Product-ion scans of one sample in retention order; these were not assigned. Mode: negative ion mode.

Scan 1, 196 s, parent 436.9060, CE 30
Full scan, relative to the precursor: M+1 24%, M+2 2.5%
196.0444 (280), 399.2560 (133), 399.2653 (999), 399.2849 (266)

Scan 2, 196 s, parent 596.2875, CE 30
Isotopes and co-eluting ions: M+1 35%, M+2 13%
237.9759 (60), 536.2657 (999)

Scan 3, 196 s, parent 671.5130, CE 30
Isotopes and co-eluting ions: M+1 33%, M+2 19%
124.0205 (62), 216.9963 (35), 217.0060 (43), 536.2646 (41), 671.5135 (999)

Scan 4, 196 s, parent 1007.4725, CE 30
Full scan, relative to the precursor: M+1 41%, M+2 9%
641.2999 (290), 971.4745 (48), 971.5223 (999)

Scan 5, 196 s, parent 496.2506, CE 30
61.9884 (448), 316.1644 (392), 433.2484 (382), 438.3011 (999)

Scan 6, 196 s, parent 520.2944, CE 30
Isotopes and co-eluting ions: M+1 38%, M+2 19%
162.9631 (62), 222.0020 (55), 438.2946 (999), 484.3142 (117)

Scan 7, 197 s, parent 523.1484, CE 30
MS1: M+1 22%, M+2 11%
70.0310 (88), 120.0143 (58), 148.0062 (999), 249.0820 (48), 433.2119 (47), 438.2796 (47), 438.3067 (87), 461.2846 (97)

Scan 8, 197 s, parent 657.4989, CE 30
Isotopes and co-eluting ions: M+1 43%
124.0178 (13), 655.4012 (6), 657.5032 (999)

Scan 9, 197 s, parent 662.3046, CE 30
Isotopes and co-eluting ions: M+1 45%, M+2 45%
519.2580 (96), 520.2927 (865), 588.3293 (460), 602.3007 (310), 657.5026 (999), 662.3128 (813)

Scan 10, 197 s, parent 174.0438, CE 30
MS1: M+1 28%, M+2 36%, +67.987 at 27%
61.9897 (999)

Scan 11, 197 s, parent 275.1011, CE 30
59.0170 (766), 61.9886 (349), 109.0423 (231), 127.0516 (999)

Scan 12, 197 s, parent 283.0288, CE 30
59.0152 (999), 61.9914 (43), 157.0303 (250), 201.0237 (232)

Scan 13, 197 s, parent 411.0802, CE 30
89.0234 (281), 97.0267 (440), 125.0225 (999), 179.0546 (249), 305.0818 (780), 305.0991 (260)

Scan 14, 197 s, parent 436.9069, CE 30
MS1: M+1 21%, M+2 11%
61.9864 (324), 196.0281 (216), 358.9250 (195), 376.2301 (999)

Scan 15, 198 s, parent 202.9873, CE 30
59.0144 (999)

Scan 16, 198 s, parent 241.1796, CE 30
59.0145 (406), 61.9885 (999), 115.0194 (227), 158.9659 (600)

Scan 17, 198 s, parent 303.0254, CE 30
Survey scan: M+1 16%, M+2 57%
59.0122 (999), 61.9892 (186), 141.0029 (936), 159.0113 (199), 161.0136 (700), 201.0269 (112)

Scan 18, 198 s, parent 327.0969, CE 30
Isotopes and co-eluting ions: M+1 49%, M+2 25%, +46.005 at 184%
44.9979 (999), 61.9880 (391), 147.0289 (802)

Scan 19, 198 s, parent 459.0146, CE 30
59.0188 (221), 61.9899 (283), 159.0134 (272), 201.0209 (306), 217.0065 (477), 298.9923 (373), 301.0287 (999), 316.9972 (705), 317.0180 (384), 398.9775 (719), 414.9788 (293)

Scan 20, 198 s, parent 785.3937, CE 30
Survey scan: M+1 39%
327.2323 (197), 397.1364 (999), 415.1432 (251), 725.3685 (265), 725.4078 (44)

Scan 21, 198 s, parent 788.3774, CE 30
61.9888 (999), 728.3835 (293), 728.3995 (98)

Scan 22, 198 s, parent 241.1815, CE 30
59.0126 (430), 61.9870 (880), 114.9698 (999)

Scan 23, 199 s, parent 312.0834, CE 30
45.0348 (636), 89.0268 (224), 111.0183 (999)

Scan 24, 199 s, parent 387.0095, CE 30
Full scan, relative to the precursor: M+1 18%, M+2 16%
59.0163 (638), 144.9824 (999), 202.9815 (886), 242.9761 (647)

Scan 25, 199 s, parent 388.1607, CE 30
220.0533 (497), 222.0219 (999), 224.0277 (394), 280.0176 (240), 298.0298 (83)

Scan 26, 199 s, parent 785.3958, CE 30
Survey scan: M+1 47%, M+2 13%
179.0552 (40), 327.2310 (305), 379.1223 (73), 397.1330 (999), 415.1443 (451), 725.3798 (121)

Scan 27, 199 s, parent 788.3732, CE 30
61.9883 (999), 397.1353 (379)

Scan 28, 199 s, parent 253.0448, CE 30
61.9885 (999)

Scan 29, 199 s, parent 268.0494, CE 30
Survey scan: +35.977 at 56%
61.9909 (791), 99.0058 (999)

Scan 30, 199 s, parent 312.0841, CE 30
59.0129 (149), 111.0176 (817), 166.0616 (999)

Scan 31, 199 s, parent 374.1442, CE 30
45.0004 (45), 159.0547 (251), 205.0615 (999)

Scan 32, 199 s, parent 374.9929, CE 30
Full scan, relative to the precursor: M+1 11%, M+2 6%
59.0151 (126), 173.0130 (211), 217.0013 (999)

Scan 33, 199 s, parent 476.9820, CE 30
41.9966 (79), 72.9950 (139), 130.0883 (140), 148.0099 (248), 164.0361 (261), 258.9593 (197), 279.0885 (68), 314.9689 (290), 318.9874 (437), 334.9538 (858), 374.9276 (316), 374.9493 (158), 376.9396 (79), 416.9540 (999), 440.9657 (86)

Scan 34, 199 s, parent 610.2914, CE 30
78.9575 (141), 152.9963 (159), 241.1831 (70), 317.2082 (242), 317.2253 (54), 325.1942 (109), 345.2419 (336), 363.2563 (72), 428.0341 (94), 437.2684 (999), 490.2662 (100), 522.2509 (379), 536.3176 (245), 578.3063 (109)

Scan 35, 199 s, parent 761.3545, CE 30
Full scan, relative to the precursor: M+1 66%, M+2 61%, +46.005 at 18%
305.0833 (71), 397.1362 (477), 415.1432 (218), 701.3798 (108), 761.3589 (999)

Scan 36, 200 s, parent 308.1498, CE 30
41.9966 (966), 101.0224 (999)

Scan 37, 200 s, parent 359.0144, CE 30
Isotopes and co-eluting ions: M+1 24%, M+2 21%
59.0148 (330), 156.9783 (53), 157.0357 (43), 173.0110 (153), 201.0253 (206), 217.0051 (999)

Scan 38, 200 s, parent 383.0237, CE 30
61.9899 (936), 159.0104 (999), 159.0207 (166), 301.0328 (917)

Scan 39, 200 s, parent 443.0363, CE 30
59.0139 (165), 159.0175 (90), 203.0244 (407), 216.9981 (421), 217.0172 (316), 399.2789 (999)

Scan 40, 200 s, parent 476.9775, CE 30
416.9525 (999)

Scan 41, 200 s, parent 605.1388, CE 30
355.0288 (306), 359.0061 (308), 605.1470 (999)

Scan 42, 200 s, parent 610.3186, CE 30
140.0107 (113), 152.9917 (281), 153.0026 (89), 171.0038 (125), 214.0526 (105), 317.2067 (170), 363.2649 (319), 437.2682 (999), 522.2292 (218), 522.2539 (273), 578.2968 (57), 578.3136 (115)

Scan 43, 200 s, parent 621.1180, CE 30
61.9875 (999), 245.9721 (497), 381.0428 (619), 558.3042 (749)

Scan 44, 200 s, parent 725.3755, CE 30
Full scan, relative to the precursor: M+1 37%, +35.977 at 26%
235.0823 (62), 327.2347 (485), 397.1347 (999), 415.1346 (260), 415.1509 (246)

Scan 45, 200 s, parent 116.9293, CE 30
59.0152 (74), 83.9275 (106), 99.9266 (999), 116.9288 (332)

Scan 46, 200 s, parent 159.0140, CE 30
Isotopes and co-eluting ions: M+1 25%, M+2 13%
59.0152 (999), 71.0349 (62), 97.0315 (73), 99.9315 (295), 115.0209 (79), 116.9250 (80), 116.9326 (239), 123.9085 (41)

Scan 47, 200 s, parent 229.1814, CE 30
44.9985 (999)

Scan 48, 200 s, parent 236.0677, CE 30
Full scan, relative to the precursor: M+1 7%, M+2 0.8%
42.0001 (443), 59.0139 (150), 61.9876 (999)

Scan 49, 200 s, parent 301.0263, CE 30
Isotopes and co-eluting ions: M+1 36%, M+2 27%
59.0135 (252), 115.0244 (76), 157.0418 (133), 159.0128 (999), 201.0079 (126), 201.0219 (126), 248.9799 (112)

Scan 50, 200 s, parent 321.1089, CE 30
42.0019 (134), 45.0018 (691), 59.0171 (106), 61.9919 (433), 178.9734 (552), 260.9698 (999)

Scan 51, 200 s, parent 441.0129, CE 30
59.0171 (61), 201.0190 (68), 201.0327 (158), 217.0038 (999), 397.2465 (557)

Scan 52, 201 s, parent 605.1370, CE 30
240.0189 (140), 295.0076 (439), 355.0447 (113), 374.0258 (233), 523.2607 (69), 545.1295 (421), 605.1291 (999)

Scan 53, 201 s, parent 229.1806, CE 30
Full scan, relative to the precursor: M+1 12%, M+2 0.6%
139.0287 (999)

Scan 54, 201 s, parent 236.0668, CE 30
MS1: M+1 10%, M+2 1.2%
41.9977 (194), 61.7971 (59), 61.9907 (999)

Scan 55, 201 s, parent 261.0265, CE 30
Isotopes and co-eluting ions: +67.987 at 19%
68.9938 (124), 70.0331 (417), 96.9597 (981), 124.0407 (999), 157.0233 (250)

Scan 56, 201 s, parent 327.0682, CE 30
44.9983 (310), 59.0147 (443), 61.9875 (999), 192.0585 (480)

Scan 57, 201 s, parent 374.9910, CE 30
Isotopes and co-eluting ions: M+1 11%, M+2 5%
59.0142 (145), 156.9788 (51), 173.0134 (188), 217.0023 (999)

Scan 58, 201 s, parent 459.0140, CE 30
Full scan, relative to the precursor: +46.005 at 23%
159.0149 (354), 217.0009 (620), 301.0366 (122), 317.0106 (999), 368.9789 (539)

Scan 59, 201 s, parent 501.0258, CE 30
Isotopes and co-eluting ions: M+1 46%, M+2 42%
201.0266 (320), 217.0014 (999), 359.0009 (809), 483.0131 (331)

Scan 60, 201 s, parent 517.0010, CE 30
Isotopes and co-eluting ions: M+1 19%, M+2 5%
217.0004 (999), 374.9871 (657), 416.9695 (58)

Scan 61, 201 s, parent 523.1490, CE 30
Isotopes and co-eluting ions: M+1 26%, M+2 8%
148.0072 (999)

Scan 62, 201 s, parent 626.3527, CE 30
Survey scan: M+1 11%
61.9920 (191), 333.2144 (665), 552.3267 (999)

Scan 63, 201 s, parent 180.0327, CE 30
59.0150 (999)

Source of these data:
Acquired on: ABI Sciex 6600 TripleTOF
Method: HILIC, negative mode
Run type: pooled QC
Sample: chromatography: HILIC; ACQUITY UPLC BEH Amide (100 x 2.1mm,1.7um); material: Holobiont; sample source: holobiont
Study: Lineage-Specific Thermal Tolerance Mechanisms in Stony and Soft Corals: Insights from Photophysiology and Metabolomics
